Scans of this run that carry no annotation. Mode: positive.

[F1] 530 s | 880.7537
[880.7504,100]
[589.4791,46]
[739.6529,35]
[845.7175,25]
[551.5010,24]
[721.5974,13]
[521.4167,11]
[603.5305,5]
[277.2150,4]
[467.3679,3]
[827.7172,3]
[507.4024,3]
[862.7603,2]
[827.6823,2]
[697.5952,2]
[837.6492,1]
[571.4735,1]
[561.4941,1]
[577.5249,1]
[607.4819,1]
[863.7122,1]
[549.4727,1]
[689.6492,1]
[563.4706,1]
[313.2732,1]
[872.7021,1]
[465.3592,1]

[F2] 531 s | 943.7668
[943.7640,100]
[883.5798,19]
[840.5443,10]
[689.6427,4]
[59.0632,2]
[908.7449,2]
[885.7089,2]
[760.5679,1]
[908.7303,1]
[926.7520,1]
[872.7122,1]
[831.6323,1]
[872.6815,1]
[785.5566,1]
[184.0771,1]
[472.1741,1]
[619.3408,1]

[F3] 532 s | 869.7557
[869.7443,100]
[852.6428,95]
[184.0738,19]
[715.6599,11]
[689.6465,9]
[711.6200,8]
[811.6124,7]
[853.6531,7]
[504.3389,7]
[809.6047,6]
[728.6595,6]
[59.0632,5]
[809.5753,4]
[684.5725,4]
[180.0022,3]
[715.6209,3]
[664.6230,2]
[550.4717,2]
[164.0100,2]
[852.7334,2]
[826.5665,2]

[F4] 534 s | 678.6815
[678.6859,100]
[660.6567,50]
[661.6050,17]
[59.0621,16]
[264.2639,8]
[293.2994,7]
[389.2971,7]
[392.3261,7]
[660.5989,6]
[563.5393,6]
[643.5977,5]
[620.6373,5]
[391.3122,4]
[661.5764,2]
[563.5132,1]
[390.3133,1]
[71.0882,1]

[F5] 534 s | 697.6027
[697.6028,100]
[59.0644,14]
[409.3332,12]
[383.3178,12]
[577.5079,11]
[239.2363,1]

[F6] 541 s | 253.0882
[195.0364,100]
[116.9692,75]
[59.0636,38]
[134.9802,7]
[114.9529,4]
[152.9884,3]

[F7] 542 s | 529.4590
[529.4579,100]
[487.4585,15]
[219.1760,13]
[235.1684,12]
[259.1708,8]
[473.1988,6]
[417.3340,5]
[161.1000,5]
[165.0515,5]
[203.1043,5]
[221.1164,5]
[147.0447,4]
[469.8352,4]
[235.1808,3]
[175.1145,2]
[231.1685,2]
[473.3812,2]
[189.0900,2]
[179.1079,2]
[277.1969,1]
[71.0884,1]
[167.0755,1]
[417.3167,1]
[233.1834,1]
[183.1140,1]

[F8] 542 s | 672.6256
[672.6180,100]
[399.3361,11]
[553.5054,11]
[398.3317,11]
[397.3284,5]
[552.5026,4]
[266.2826,3]
[670.4599,1]
[637.5920,1]
[616.6373,1]
[552.4842,1]
[399.3749,1]
[371.3219,1]

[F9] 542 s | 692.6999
[692.7001,100]
[59.0634,13]
[577.5200,11]
[634.6445,3]
[690.4857,1]
[627.3057,1]
[690.4597,1]

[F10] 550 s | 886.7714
[869.7178,100]
[589.4792,44]
[613.4775,39]
[615.4941,26]
[587.4630,25]
[575.5013,22]
[601.5159,11]
[184.0732,9]
[573.4876,7]
[277.2175,6]
[689.6366,6]
[599.5023,3]
[745.6919,3]
[591.4964,3]
[851.7032,3]
[798.6257,3]
[868.6988,2]
[339.2888,2]
[351.2566,2]

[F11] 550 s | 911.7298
[911.7206,100]
[900.7391,22]
[894.7206,7]
[901.7348,4]
[184.0732,3]
[863.6431,3]
[614.4847,2]
[823.6274,2]
[739.6694,2]
[612.4647,2]
[770.6990,2]
[893.7156,2]
[620.5305,2]
[613.4766,2]
[795.6052,1]
[876.7053,1]
[781.5872,1]
[611.4555,1]
[600.5009,1]
[578.5222,1]
[893.7491,1]
[597.4821,1]
[908.7960,1]
[717.6647,1]
[602.5233,1]
[638.5474,1]
[577.5000,1]
[876.7508,1]
[598.4939,1]
[594.5226,1]
[599.4981,1]
[575.5013,1]
[275.1988,1]
[902.7425,1]

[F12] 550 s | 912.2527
[900.7404,100]
[901.7390,75]
[184.0741,19]
[895.7324,11]
[863.6420,10]
[739.6571,10]
[615.4937,9]
[864.6583,8]
[894.7690,7]
[599.5070,6]
[894.7363,6]
[613.4811,6]
[823.6376,5]
[593.5189,4]
[602.5234,4]
[740.6627,3]
[717.6810,3]
[620.5255,3]
[717.6497,3]
[795.6166,3]
[757.5865,3]
[614.4930,3]
[740.6909,2]
[893.6912,2]
[893.7331,2]
[863.6799,2]
[617.4980,2]

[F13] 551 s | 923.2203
[863.6454,100]
[739.6535,82]
[717.6741,22]
[923.2255,16]
[146.9827,9]
[864.6404,6]
[728.5891,5]

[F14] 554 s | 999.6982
[999.7083,100]
[964.8079,15]
[743.4984,11]
[697.4914,9]
[982.8206,8]
[941.7747,7]
[797.5908,6]
[698.5059,6]
[687.4789,5]
[669.4988,5]
[917.7203,4]
[843.5903,4]
[709.5288,3]
[657.4656,3]
[643.4533,3]
[656.4625,3]
[768.5903,2]
[685.4600,2]
[854.6151,2]
[699.4916,2]
[754.5319,2]
[808.6189,2]
[487.3757,2]
[670.4990,2]
[655.4462,2]
[741.4924,2]
[546.3858,2]
[799.5260,2]
[695.4672,2]
[655.4815,2]
[917.6920,2]
[586.4141,2]
[627.4360,2]
[755.5300,2]
[701.4449,2]
[699.5270,2]

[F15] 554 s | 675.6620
[640.6256,100]
[360.3516,88]
[675.6614,23]
[658.6401,4]

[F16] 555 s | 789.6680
[789.6662,100]
[604.5355,51]
[184.0733,26]
[59.0636,15]
[185.0817,7]
[603.5244,5]
[731.5640,4]
[600.4951,3]
[601.4916,3]
[772.6442,3]
[577.5134,2]
[490.3899,2]
[771.6646,2]
[217.0163,2]
[604.5830,1]
[595.2189,1]

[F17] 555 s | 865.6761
[865.6854,100]
[830.7278,66]
[574.4888,46]
[576.5048,43]
[573.4816,22]
[575.4995,21]
[548.4701,14]
[578.5162,13]
[550.4863,10]
[848.7386,10]
[552.5037,8]
[577.5160,7]
[549.4821,7]
[551.5013,7]
[261.2219,6]
[812.7217,6]
[591.4979,6]
[547.4670,5]
[603.5381,5]
[578.5438,4]
[671.6502,3]
[829.7202,3]
[847.7299,2]
[592.4872,2]
[317.2547,2]
[546.4546,2]
[262.2213,2]
[311.2565,2]
[313.2737,2]
[805.5545,2]
[848.7750,2]
[592.4998,2]
[572.6448,2]
[566.4840,2]
[604.5205,2]
[565.4618,1]

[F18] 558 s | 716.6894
[716.6884,100]
[59.0633,47]
[601.5112,2]
[605.5510,1]

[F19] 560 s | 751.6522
[751.6488,100]
[59.0632,18]
[708.4896,3]
[437.3634,2]
[631.5594,2]
[479.4149,1]
[610.5342,1]
[579.5233,1]
[716.6138,1]
[603.5277,1]
[673.4984,1]
[425.3476,1]
[414.3962,1]
[364.2747,1]
[362.2756,1]
[610.5220,1]
[577.5209,1]
[120.9611,1]

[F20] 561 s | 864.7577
[864.7543,100]
[829.7198,59]
[573.4845,47]
[847.7244,38]
[577.5157,37]
[591.4902,36]
[551.4996,20]
[590.4855,18]
[575.4996,14]
[547.4684,10]
[603.5298,8]
[565.4772,7]
[811.7166,6]
[261.2210,6]
[549.4852,6]
[589.4792,5]
[593.4987,5]
[564.4680,4]
[592.5005,3]
[550.4870,3]
[313.2720,3]
[579.5319,3]
[576.5009,3]
[567.4910,2]
[545.4467,2]
[605.5402,2]
[846.7416,2]
[317.2493,2]
[619.5333,2]
[563.4570,2]
[552.5140,1]
[235.2018,1]
[339.2878,1]
[578.5266,1]

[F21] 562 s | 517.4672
[517.4725,100]
[123.1190,5]
[480.9289,3]
[81.0733,2]
[444.3844,1]
[222.0453,1]
[133.1013,1]

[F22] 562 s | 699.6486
[699.6541,100]
[664.6202,76]
[399.3744,17]
[398.3685,17]
[340.2906,13]
[663.6151,12]
[426.3676,11]
[580.5389,10]
[341.2990,8]
[425.3717,8]
[682.6172,8]
[400.3759,7]
[662.6084,6]
[368.3880,6]
[342.2953,5]
[428.4088,5]
[339.2904,4]
[663.6008,4]
[397.3692,4]
[268.2966,4]
[427.4203,4]
[313.2585,3]
[682.6508,3]
[312.2700,3]
[618.6600,3]
[398.3387,3]
[454.3903,3]
[626.5978,2]
[311.2508,2]
[664.6729,2]
[426.4091,2]

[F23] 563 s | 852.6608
[852.6590,100]
[658.6466,38]
[561.4884,19]
[195.0362,19]
[577.5146,18]
[579.4857,10]
[551.4943,8]
[217.0197,8]
[565.5159,6]
[817.7061,6]
[835.6480,6]
[601.5164,5]
[711.6371,4]
[817.6497,4]
[551.5148,4]
[579.5264,3]
[809.5853,3]
[578.5043,3]
[563.5129,3]
[817.7324,2]
[572.4930,2]
[563.4890,2]
[537.4874,2]
[535.4606,2]
[249.2225,2]
[59.0651,2]
[835.7300,2]
[658.6747,1]
[577.4490,1]
[575.4871,1]
[575.5142,1]
[134.9776,1]
[164.0079,1]
[339.2861,1]
[794.4714,1]
[792.5194,1]

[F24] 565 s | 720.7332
[720.7247,100]
[605.5463,99]
[579.5206,9]
[59.0630,8]
[703.5198,7]
[662.7020,4]
[421.3291,4]
[603.5664,4]
[579.5464,2]
[577.5301,2]

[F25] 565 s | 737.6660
[550.4856,100]
[632.5690,75]
[604.5375,54]
[578.5253,48]
[59.0633,47]
[440.3792,47]
[464.3809,38]
[408.3235,34]
[720.5876,33]
[439.3694,33]
[407.3180,32]
[438.3601,30]
[702.5737,29]
[492.4043,29]
[466.3899,26]
[435.3425,25]
[436.3515,23]
[437.3595,21]
[463.3712,19]
[604.6036,19]
[465.3816,18]
[618.5427,18]
[522.4558,17]
[549.4775,16]
[410.3149,16]
[450.2810,15]
[422.3247,12]
[421.3421,12]
[603.5352,12]
[549.5074,12]
[576.5085,11]
[631.5461,10]
[194.9981,8]
[431.2713,8]
[720.5660,8]
[720.6418,8]

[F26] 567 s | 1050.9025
[1050.8949,100]
[974.8308,19]
[548.5364,4]
[992.8433,4]
[1032.8772,2]
[1014.8278,1]
[264.2656,1]
[427.3047,1]
[814.7883,1]
[59.0624,1]
[566.5433,1]
[856.7156,1]
[530.5208,1]
[856.8247,1]
[958.8139,1]
[990.7809,1]

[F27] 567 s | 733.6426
[733.6372,100]
[184.0743,15]
[59.0652,15]
[547.4370,12]
[341.2919,7]
[488.4749,5]
[385.3501,5]
[384.3036,5]
[643.5665,5]
[340.2927,5]
[177.0970,2]
[592.5240,1]
[342.2964,1]

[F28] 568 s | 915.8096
[898.7529,100]
[616.4995,74]
[615.4952,38]
[618.5148,30]
[602.5205,22]
[604.5325,15]
[617.5118,15]
[601.5166,11]
[603.5298,7]
[277.2172,4]
[600.5020,3]
[614.4818,3]
[880.7376,2]

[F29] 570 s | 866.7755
[577.5164,100]
[866.7706,84]
[575.5004,65]
[549.4845,36]
[551.5000,22]
[849.7451,19]
[831.7368,15]
[593.5044,12]
[592.4992,7]
[579.5270,5]
[567.4888,3]
[547.4657,3]
[313.2719,2]
[553.5030,2]
[569.4479,2]

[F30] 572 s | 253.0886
[195.0371,100]
[116.9688,85]
[59.0640,40]
[134.9796,7]
[114.9538,3]
[152.9890,3]
[88.9377,3]

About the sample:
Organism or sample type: Mus musculus
Material: Sciatic Nerve
Health: diabetic
Genotype: db/db diabetic
Method: positive ion mode
Data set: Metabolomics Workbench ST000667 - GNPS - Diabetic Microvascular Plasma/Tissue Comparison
